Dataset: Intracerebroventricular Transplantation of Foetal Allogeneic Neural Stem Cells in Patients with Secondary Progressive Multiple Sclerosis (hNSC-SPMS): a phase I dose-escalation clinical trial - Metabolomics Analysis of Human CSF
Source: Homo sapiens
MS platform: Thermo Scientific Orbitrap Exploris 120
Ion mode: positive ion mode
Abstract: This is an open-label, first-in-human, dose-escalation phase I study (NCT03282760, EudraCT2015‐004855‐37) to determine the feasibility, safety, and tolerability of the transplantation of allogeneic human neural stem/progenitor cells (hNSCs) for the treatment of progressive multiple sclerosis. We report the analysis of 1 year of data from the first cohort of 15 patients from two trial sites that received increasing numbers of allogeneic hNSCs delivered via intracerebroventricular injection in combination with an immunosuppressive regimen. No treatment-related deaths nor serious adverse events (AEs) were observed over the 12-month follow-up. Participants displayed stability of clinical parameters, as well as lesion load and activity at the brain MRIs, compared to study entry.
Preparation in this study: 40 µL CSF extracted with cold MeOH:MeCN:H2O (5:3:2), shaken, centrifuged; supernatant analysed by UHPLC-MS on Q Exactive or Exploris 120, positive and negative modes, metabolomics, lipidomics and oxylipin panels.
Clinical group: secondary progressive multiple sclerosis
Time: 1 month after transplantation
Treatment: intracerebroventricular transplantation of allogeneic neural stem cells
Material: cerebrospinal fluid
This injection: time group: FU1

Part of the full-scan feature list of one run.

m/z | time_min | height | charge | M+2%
105.016 | 3.83 | 3.1e5 | - | -
120.526 | 3.83 | 2.5e5 | - | -
427.796 | 3.83 | 2.1e5 | - | -
562.129 | 3.83 | 1.9e5 | - | -
335.167 | 3.83 | 1.3e5 | - | -
296.538 | 3.84 | 3.0e5 | - | -
594.158 | 3.84 | 2.9e5 | - | -
297.037 | 3.84 | 2.7e5 | - | -
487.110 | 3.84 | 1.9e5 | - | -
254.645 | 3.84 | 1.9e5 | - | -
330.163 | 3.84 | 1.6e5 | - | -
98.523 | 3.84 | 1.3e5 | - | -
369.352 | 3.84 | 1.2e5 | - | -
188.000 | 3.84 | 5.3e5 | - | -
78.999 | 3.84 | 2.1e5 | - | -
327.253 | 3.84 | 2.1e5 | - | -
425.774 | 3.84 | 1.8e5 | - | -
84.081 | 3.84 | 1.6e5 | - | -
117.027 | 3.84 | 1.6e5 | - | -
234.132 | 3.85 | 7.6e5 | 2 | -
89.011 | 3.85 | 3.3e5 | - | -
137.037 | 3.85 | 2.3e5 | - | -
131.022 | 3.85 | 2.2e5 | - | -
160.006 | 3.85 | 1.7e5 | - | -
173.030 | 3.85 | 5.4e5 | - | -
251.935 | 3.85 | 3.3e5 | - | -
193.989 | 3.85 | 2.2e5 | - | -
184.989 | 3.85 | 2.1e5 | - | -
304.917 | 3.85 | 1.7e5 | - | -
370.309 | 3.85 | 1.3e5 | - | -
131.035 | 3.86 | 7.1e5 | - | -
119.029 | 3.86 | 6.0e5 | - | -
249.939 | 3.86 | 3.5e5 | - | -
113.029 | 3.86 | 2.6e5 | - | -
225.061 | 3.86 | 1.6e5 | - | -
288.889 | 3.86 | 1.1e5 | - | -
318.792 | 3.86 | 1.1e5 | - | -
182.962 | 3.86 | 2.3e5 | - | -
113.518 | 3.86 | 2.2e5 | - | -
249.593 | 3.86 | 1.7e5 | - | -
114.066 | 3.86 | 1.6e5 | - | -
360.319 | 3.86 | 1.5e5 | - | -
405.825 | 3.86 | 1.2e5 | - | -
256.263 | 3.87 | 1.8e5 | - | -
140.068 | 3.87 | 1.5e5 | - | -
184.989 | 3.87 | 1.5e5 | - | -
166.991 | 3.87 | 1.3e5 | - | -
119.029 | 3.88 | 5.1e5 | - | -
119.523 | 3.88 | 4.3e5 | - | -
206.020 | 3.88 | 2.1e5 | - | -
279.232 | 3.88 | 1.4e5 | - | -
522.137 | 3.88 | 2.0e5 | - | -
300.921 | 3.88 | 1.8e5 | - | -
160.964 | 3.88 | 1.5e5 | - | -
168.999 | 3.88 | 1.3e5 | - | -
131.023 | 3.88 | 1.3e5 | - | -
891.312 | 3.88 | 2.9e5 | - | -
181.996 | 3.88 | 2.6e5 | - | -
595.156 | 3.88 | 1.9e5 | - | -
174.128 | 3.88 | 1.3e5 | - | -
197.001 | 3.89 | 2.0e5 | - | -
132.977 | 3.89 | 1.2e5 | - | -
272.230 | 3.89 | 1.2e5 | - | -
955.121 | 3.89 | 2.9e5 | - | -
119.514 | 3.89 | 1.9e5 | - | -
267.196 | 3.89 | 1.9e5 | - | -
281.248 | 3.89 | 1.8e5 | - | -
277.860 | 3.89 | 1.7e5 | - | -
174.953 | 3.90 | 4.9e5 | - | -
318.887 | 3.90 | 4.5e5 | - | -
150.014 | 3.90 | 3.3e5 | - | -
835.981 | 3.90 | 3.0e5 | - | -
952.267 | 3.90 | 1.7e5 | - | -
111.530 | 3.90 | 1.3e5 | - | -
834.856 | 3.90 | 4.3e5 | - | -
954.048 | 3.90 | 3.8e5 | - | -
835.043 | 3.90 | 3.6e5 | - | -
890.580 | 3.90 | 3.3e5 | - | -
737.733 | 3.90 | 3.1e5 | - | -
836.106 | 3.90 | 2.5e5 | - | -
891.713 | 3.90 | 2.4e5 | - | -
737.843 | 3.90 | 2.3e5 | - | -
213.983 | 3.90 | 1.6e5 | - | -
224.989 | 3.90 | 1.5e5 | - | -
835.918 | 3.91 | 5.6e5 | - | -
835.859 | 3.91 | 4.0e5 | - | -
521.136 | 3.91 | 3.8e5 | - | -
953.907 | 3.91 | 3.1e5 | - | -
131.035 | 3.91 | 3.1e5 | - | -
953.978 | 3.91 | 3.0e5 | - | -
834.919 | 3.91 | 2.7e5 | - | -
835.107 | 3.91 | 2.3e5 | - | -
112.520 | 3.91 | 5.9e5 | - | -
203.081 | 3.91 | 2.5e5 | - | -
954.192 | 3.91 | 2.2e5 | - | -
247.943 | 3.91 | 1.6e5 | - | -
835.734 | 3.92 | 3.3e5 | - | -
890.515 | 3.92 | 2.1e5 | - | -
487.110 | 3.92 | 1.4e5 | - | -
955.335 | 3.92 | 4.7e5 | - | -
